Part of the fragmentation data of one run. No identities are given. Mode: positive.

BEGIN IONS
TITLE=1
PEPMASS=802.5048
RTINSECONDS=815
171.0617 52
175.1346 24
183.0977 30
271.1530 27
277.2115 27
287.1524 24
303.1333 29
359.2080 41
375.2032 31
463.2567 27
523.2691 27
551.3026 54
629.4414 26
669.4330 56
689.3707 33
798.5541 103
799.5520 50
802.5033 999
END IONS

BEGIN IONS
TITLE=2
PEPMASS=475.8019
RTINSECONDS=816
87.0453 327
121.0692 394
133.0869 960
144.0721 307
180.9121 336
188.1018 317
204.0952 327
232.1236 365
243.1181 288
393.2076 375
410.7664 298
411.2268 432
451.2512 317
459.2792 528
464.8137 413
467.2918 999
468.3912 317
473.2972 298
END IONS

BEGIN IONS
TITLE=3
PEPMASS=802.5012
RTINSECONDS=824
121.0637 37
127.0353 26
141.0485 25
158.9623 29
171.0607 27
199.0960 37
235.1935 29
243.1191 37
259.1107 25
479.2521 23
551.2977 26
567.2936 33
669.4302 96
670.4228 38
729.3868 28
798.5662 47
799.5637 45
802.5060 999
END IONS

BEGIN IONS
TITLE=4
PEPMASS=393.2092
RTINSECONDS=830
158.9657 45
225.8855 35
226.9518 109
307.7994 18
320.1317 30
388.6942 15
390.7351 38
391.1928 69
393.2076 999
END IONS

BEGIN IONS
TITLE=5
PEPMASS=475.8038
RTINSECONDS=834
89.0601 434
121.0709 376
133.0871 594
166.0936 622
184.8929 391
221.1458 840
254.1411 405
282.2054 492
316.1802 362
327.2005 579
340.9638 362
346.2403 405
419.2308 521
464.8167 840
465.3231 608
467.2811 999
467.8110 767
473.7688 362
END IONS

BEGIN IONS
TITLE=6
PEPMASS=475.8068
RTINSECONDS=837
89.0616 406
113.1284 256
133.0891 219
192.1192 225
232.1344 200
259.1235 206
277.2168 306
282.1794 375
346.2464 250
407.1964 268
408.7440 387
411.2357 325
459.2770 200
464.8128 737
464.8813 187
465.3168 194
467.3015 999
475.8083 562
END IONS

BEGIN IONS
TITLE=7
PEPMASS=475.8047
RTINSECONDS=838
89.0596 500
102.0706 207
121.0396 213
133.0819 426
140.8999 195
211.1236 183
216.9216 207
221.1388 189
277.2195 426
304.1928 207
408.7417 207
411.2268 676
412.2346 256
459.2708 384
467.2841 999
473.3254 189
474.2825 189
475.8106 871
END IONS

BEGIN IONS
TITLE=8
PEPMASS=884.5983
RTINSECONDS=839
89.0586 310
90.0644 84
121.0626 184
133.0837 275
165.0905 97
233.1861 194
255.1596 167
259.1950 108
261.0966 78
277.2132 200
441.3464 95
589.7983 89
655.3623 111
713.4402 999
714.4464 116
715.4492 224
868.5651 105
884.5931 880
END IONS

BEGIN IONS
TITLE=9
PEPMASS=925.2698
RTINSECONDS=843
223.0636 310
225.0429 406
281.0515 218
283.0327 206
285.0093 437
299.0605 642
300.0587 164
301.0576 206
355.0704 831
356.0699 393
359.0280 420
360.0291 218
371.1022 999
372.1004 331
429.0881 403
445.1219 399
757.4764 176
922.0059 350
END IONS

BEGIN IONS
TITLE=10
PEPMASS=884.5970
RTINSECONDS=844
89.0580 83
99.0801 52
122.0679 52
133.0835 127
147.0846 67
177.1114 116
233.1894 117
234.1878 75
277.2214 96
278.2154 78
290.1326 52
713.4462 477
714.4493 161
715.4528 86
757.4728 104
867.5555 68
867.5856 55
884.5988 999
END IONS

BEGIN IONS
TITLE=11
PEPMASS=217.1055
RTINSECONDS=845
82.9446 115
129.9831 110
217.1052 999
END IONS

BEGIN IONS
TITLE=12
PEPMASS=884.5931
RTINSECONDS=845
87.0419 95
89.0571 300
90.0642 82
121.0652 130
133.0864 368
184.8906 112
233.1893 480
277.2184 424
287.1407 93
391.1948 76
507.2732 102
713.4434 638
714.4616 201
757.4586 93
771.3991 91
867.5689 117
868.5623 97
884.5999 999
END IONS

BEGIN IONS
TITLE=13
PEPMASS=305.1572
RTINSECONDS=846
148.0451 67
162.9972 72
303.1360 152
305.1575 999
END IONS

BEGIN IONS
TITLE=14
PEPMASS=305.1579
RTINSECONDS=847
113.0594 41
212.2369 28
303.1433 132
303.2923 35
305.1561 999
END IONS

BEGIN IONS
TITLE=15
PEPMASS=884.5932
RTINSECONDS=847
89.0585 112
133.0851 148
140.9348 56
233.1959 122
277.2191 85
311.2964 54
375.1953 104
583.3707 56
625.3992 92
699.5381 136
713.4470 766
714.4502 294
715.4835 90
749.5371 56
757.4672 73
758.4666 73
867.5657 58
884.5959 999
END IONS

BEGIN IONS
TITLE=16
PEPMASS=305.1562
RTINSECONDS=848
250.8545 42
303.1424 223
305.1574 999
END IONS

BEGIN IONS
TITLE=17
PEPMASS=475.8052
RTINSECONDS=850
89.0595 789
91.0541 407
103.0550 579
122.0704 407
133.0834 407
134.0902 900
164.1126 493
165.0880 493
199.1290 432
227.1460 555
363.1831 419
411.2299 407
419.2285 691
459.2988 629
464.8051 629
465.3275 999
467.2927 481
475.8059 481
END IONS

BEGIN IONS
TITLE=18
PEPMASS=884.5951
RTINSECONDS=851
89.0585 106
133.0862 178
177.0964 45
233.1865 213
277.2128 82
278.2255 54
303.2269 44
311.3000 44
319.2312 56
419.2279 51
625.3994 50
669.4311 61
711.4410 45
713.4392 313
714.4425 110
757.4683 141
867.5817 82
884.5949 999
END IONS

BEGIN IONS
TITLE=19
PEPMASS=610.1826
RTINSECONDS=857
149.0445 111
167.0563 117
225.0425 114
239.0945 483
267.0003 114
281.0539 105
285.0096 371
287.0051 82
299.0620 429
300.0635 116
344.9776 125
355.0709 999
356.0702 268
357.0682 126
415.0371 79
418.9937 177
419.9969 81
610.1824 959
END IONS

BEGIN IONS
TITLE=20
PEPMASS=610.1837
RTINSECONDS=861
167.0574 134
226.0369 86
239.0965 400
281.0523 175
285.0107 413
286.0070 152
287.0009 103
299.0619 483
355.0675 699
356.0651 151
357.0686 107
373.0807 129
400.9857 95
415.0349 141
416.0330 101
419.0016 95
577.1263 147
610.1903 999
END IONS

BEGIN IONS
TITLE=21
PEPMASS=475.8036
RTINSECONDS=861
89.0581 666
127.0364 333
177.1139 430
209.1161 419
232.1278 516
268.9686 376
271.1685 408
278.2540 311
314.1818 398
361.2541 311
400.7437 354
411.2386 741
464.8097 516
464.8559 333
465.3129 591
467.2860 999
467.7944 634
468.7936 344
END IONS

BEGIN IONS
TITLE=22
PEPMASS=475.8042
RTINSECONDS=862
89.0606 490
133.0906 500
210.1167 446
258.1498 294
345.7263 312
389.2158 348
408.2096 321
411.2254 419
411.2691 268
411.7338 285
412.2490 321
451.2376 303
459.2796 384
464.8158 999
465.2475 321
467.2861 624
473.2536 384
475.8064 526
END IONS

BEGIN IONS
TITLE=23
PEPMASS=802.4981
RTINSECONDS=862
199.0919 60
227.1206 22
233.1914 30
257.1357 23
311.2948 299
312.2995 56
331.1751 23
463.2541 35
479.2494 32
523.2685 23
567.2952 33
669.4174 63
729.4047 30
798.5490 84
798.6542 87
799.5478 68
799.6559 75
802.4996 999
END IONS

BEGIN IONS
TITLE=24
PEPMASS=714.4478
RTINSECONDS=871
155.0733 13
199.0926 26
243.1150 15
287.1441 18
479.2455 16
641.3489 16
664.4649 13
710.4920 27
711.5010 34
714.4476 999
END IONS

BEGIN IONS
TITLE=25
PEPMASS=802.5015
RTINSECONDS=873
89.0596 29
155.0670 30
199.0875 25
226.9497 42
243.1174 49
271.1511 31
287.1394 27
311.2976 38
375.1960 25
463.2455 35
464.2492 38
479.2421 32
523.2657 33
729.4022 33
730.4059 27
798.5358 46
799.5410 25
802.4999 999
END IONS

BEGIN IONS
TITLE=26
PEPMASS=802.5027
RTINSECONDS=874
155.0670 58
171.0610 30
215.0858 24
226.9505 36
262.1002 23
271.1533 25
277.2166 34
287.1435 27
288.1492 29
331.1735 22
362.9233 31
375.1931 43
435.2355 33
463.2614 25
744.4337 22
798.5522 86
799.5596 32
802.4995 999
END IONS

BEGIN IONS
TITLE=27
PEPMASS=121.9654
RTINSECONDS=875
105.9531 31
121.9651 999
END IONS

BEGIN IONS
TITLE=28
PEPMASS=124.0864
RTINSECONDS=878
123.0880 145
123.6258 71
123.9629 371
124.0857 999
END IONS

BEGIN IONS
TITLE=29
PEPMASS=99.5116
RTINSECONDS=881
88.0021 46
89.0047 80
89.9582 148
97.0102 999
END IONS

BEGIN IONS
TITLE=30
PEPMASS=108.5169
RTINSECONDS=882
77.9966 347
87.0039 999
90.9460 178
93.0065 262
94.0138 271
96.0082 237
97.0098 288
99.9345 169
END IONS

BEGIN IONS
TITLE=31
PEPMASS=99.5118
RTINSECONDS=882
77.9406 102
88.0030 999
90.9464 217
96.0079 849
97.0077 646
98.0054 408
END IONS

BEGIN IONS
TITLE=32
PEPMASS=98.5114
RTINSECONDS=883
77.9972 179
86.0049 179
87.0026 999
88.0085 234
88.0218 262
90.0029 152
90.9466 138
96.0079 861
END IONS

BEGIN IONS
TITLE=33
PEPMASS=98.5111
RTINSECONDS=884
83.9940 80
86.0053 145
87.0029 999
88.9978 78
90.9428 47
95.0105 158
95.9850 54
96.0087 719
97.0085 130
END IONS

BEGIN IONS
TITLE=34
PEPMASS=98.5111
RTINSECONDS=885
87.0038 582
96.0096 999
97.0070 259
END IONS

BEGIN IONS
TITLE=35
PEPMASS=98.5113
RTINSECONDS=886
78.9967 120
87.0030 648
88.9980 103
95.0106 113
96.0085 999
97.0088 202
END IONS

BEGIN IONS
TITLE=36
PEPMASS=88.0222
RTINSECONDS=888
84.9920 529
85.0290 323
86.0004 999
END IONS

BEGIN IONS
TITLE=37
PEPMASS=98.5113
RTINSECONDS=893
87.0038 999
90.9459 116
95.0124 44
95.9746 36
96.0093 724
END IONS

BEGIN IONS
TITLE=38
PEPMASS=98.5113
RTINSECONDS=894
77.0020 59
77.9984 105
86.0027 87
87.0043 999
89.9392 44
90.9475 59
96.0082 866
97.0061 36
END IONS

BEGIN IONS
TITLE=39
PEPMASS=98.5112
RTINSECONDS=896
77.9987 95
82.0612 32
86.0086 47
87.0029 999
96.0084 895
96.0721 55
96.0931 43
END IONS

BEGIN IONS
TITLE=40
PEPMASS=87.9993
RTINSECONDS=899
74.9374 120
77.9979 999
80.9263 120
END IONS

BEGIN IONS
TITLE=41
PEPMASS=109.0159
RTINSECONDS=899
86.0063 177
87.0040 999
88.0017 43
89.9996 51
90.9468 138
96.0090 503
99.0137 87
99.9443 45
100.0148 68
101.0218 37
END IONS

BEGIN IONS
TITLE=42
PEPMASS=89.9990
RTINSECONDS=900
77.9967 166
86.0069 114
87.0032 999
88.0047 109
END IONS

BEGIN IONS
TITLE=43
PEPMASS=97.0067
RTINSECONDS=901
77.9958 144
83.9989 100
86.0060 73
87.0037 999
90.9457 163
97.0067 60
END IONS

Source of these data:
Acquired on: maXis 4G
Sample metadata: run type: blank
Dataset: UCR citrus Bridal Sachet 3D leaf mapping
